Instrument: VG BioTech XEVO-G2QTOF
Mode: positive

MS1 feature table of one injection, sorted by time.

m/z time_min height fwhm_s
153.054 3.00 3.6e2 6
151.075 3.00 2.3e2 8
325.099 3.00 1.6e2 14
252.144 3.00 1.1e2 10
130.158 3.01 4.8e2 5
341.138 3.01 2.0e2 7
210.075 3.01 1.6e2 11
579.213 3.03 4.4e2 7
197.078 3.03 3.9e2 8
500.128 3.03 2.1e2 13
444.222 3.03 1.4e2 15
467.201 3.03 1.2e2 10
832.253 3.05 4.9e2 5
339.106 3.05 1.3e2 11
499.129 3.11 4.3e2 10
135.043 3.11 3.7e2 8
601.090 3.11 1.8e2 9
153.090 3.11 1.5e2 31
1063.287 3.12 3.6e2 12
193.050 3.12 2.3e2 8
264.119 3.12 2.1e2 10
669.247 3.12 1.2e2 11
710.187 3.14 5.2e2 8
273.064 3.14 3.9e2 7
310.143 3.14 3.1e2 9
153.094 3.14 1.8e2 9
175.149 3.16 5.0e2 8
393.153 3.16 4.0e2 6
426.167 3.16 3.7e2 15
147.044 3.16 3.2e2 4
208.144 3.16 3.1e2 9
632.283 3.16 3.0e2 11
171.101 3.16 1.5e2 30
449.121 3.16 1.3e2 6
517.143 3.18 4.7e2 6
227.167 3.18 4.5e2 8
223.131 3.18 1.8e2 19
445.186 3.18 1.6e2 7
889.242 3.18 1.3e2 14
181.085 3.20 5.4e2 8
325.078 3.20 5.2e2 6
499.144 3.20 3.6e2 9
871.227 3.21 4.3e2 8
265.154 3.21 3.9e2 13
127.077 3.21 2.1e2 5
664.213 3.21 1.3e2 6
182.984 3.25 1.9e2 27
209.115 3.26 5.2e2 7
388.199 3.26 4.0e2 7
213.077 3.26 3.1e2 7
110.021 3.26 2.9e2 14
145.049 3.26 2.9e2 7
330.479 3.26 2.8e2 8
447.191 3.26 1.7e2 9
446.204 3.26 1.4e2 9
422.137 3.26 1.1e2 10
456.072 3.28 3.7e2 4
163.061 3.28 3.3e2 8
155.108 3.28 2.7e2 11
127.037 3.28 2.6e2 8
680.222 3.28 2.2e2 4
375.144 3.28 2.0e2 6
151.037 3.28 1.6e2 6
167.070 3.29 2.0e2 12
137.058 3.29 1.6e2 23
830.283 3.29 1.4e2 5
359.140 3.31 3.5e2 8
169.122 3.31 2.2e2 14
85.028 3.31 1.2e2 12
163.075 3.33 5.6e2 6
195.064 3.33 4.6e2 9
693.205 3.33 4.1e2 15
527.186 3.33 2.6e2 9
871.236 3.33 2.5e2 8
199.133 3.33 2.2e2 8
345.136 3.33 1.9e2 13
179.107 3.37 5.2e2 8
167.106 3.37 4.4e2 6
435.164 3.39 2.7e2 10
499.156 3.39 2.5e2 16
308.194 3.39 2.4e2 8
211.167 3.39 2.4e2 10
468.216 3.39 2.4e2 10
450.043 3.39 1.6e2 5
401.166 3.41 5.0e2 5
245.087 3.41 4.7e2 8
139.037 3.41 3.1e2 7
579.200 3.41 1.7e2 9
153.126 3.41 1.5e2 17
478.651 3.43 5.4e2 7
655.202 3.43 4.5e2 7
691.188 3.43 1.4e2 10
165.127 3.45 4.7e2 8
956.298 3.45 3.3e2 14
121.101 3.45 2.9e2 10
165.093 3.45 2.2e2 25
831.284 3.45 1.7e2 9
123.114 3.45 1.7e2 9
515.115 3.45 1.4e2 14
528.184 3.45 1.4e2 12
